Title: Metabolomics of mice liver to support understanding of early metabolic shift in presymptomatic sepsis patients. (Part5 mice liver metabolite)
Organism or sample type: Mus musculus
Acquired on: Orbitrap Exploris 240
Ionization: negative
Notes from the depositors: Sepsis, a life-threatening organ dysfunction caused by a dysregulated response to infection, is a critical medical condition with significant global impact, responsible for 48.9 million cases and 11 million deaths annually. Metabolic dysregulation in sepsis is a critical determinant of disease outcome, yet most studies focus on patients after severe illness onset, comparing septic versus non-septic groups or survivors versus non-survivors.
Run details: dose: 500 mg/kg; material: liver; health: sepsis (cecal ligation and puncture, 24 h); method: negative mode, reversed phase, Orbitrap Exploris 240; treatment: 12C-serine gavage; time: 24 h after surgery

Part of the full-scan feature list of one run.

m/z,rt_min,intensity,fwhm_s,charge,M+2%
358.841,13.46,4.2e4,10,-,-
624.707,13.46,3.8e4,17,-,-
218.867,13.46,3.4e4,5,-,-
223.901,13.47,1.3e5,10,-,-
274.960,13.47,4.3e4,69,-,-
324.846,13.47,3.9e4,5,-,-
582.881,13.47,3.5e4,11,-,-
452.923,13.47,3.4e4,36,-,-
168.836,13.47,3.2e4,8,-,-
155.897,13.47,2.8e4,5,-,-
544.818,13.48,4.4e4,30,-,-
330.899,13.48,4.0e4,5,-,-
297.925,13.48,3.9e4,6,-,-
147.939,13.48,3.2e4,22,-,-
219.951,13.49,1.4e5,14,-,-
678.797,13.49,3.6e4,8,-,-
493.819,13.49,3.2e4,3,-,-
535.807,13.49,3.1e4,7,-,-
292.883,13.49,3.1e4,11,-,-
710.724,13.49,2.8e4,6,-,-
261.881,13.49,2.8e4,9,-,-
591.762,13.50,3.5e4,11,-,-
541.824,13.50,3.0e4,19,-,-
206.966,13.50,3.0e4,5,-,-
598.855,13.51,3.8e4,20,-,-
294.880,13.52,4.9e4,92,-,-
355.849,13.52,3.3e4,8,-,-
214.880,13.52,3.2e4,12,-,-
176.949,13.53,5.6e4,47,-,-
346.864,13.53,4.5e4,70,-,-
372.901,13.53,3.7e4,11,-,-
193.839,13.53,3.6e4,28,-,-
414.851,13.53,3.5e4,15,-,-
248.922,13.53,2.9e4,12,-,-
474.781,13.53,2.9e4,14,-,-
217.859,13.53,2.9e4,34,-,-
175.961,13.55,4.4e4,5,-,-
216.870,13.55,3.9e4,5,-,-
237.959,13.55,2.9e4,5,-,-
556.720,13.56,3.1e4,8,-,-
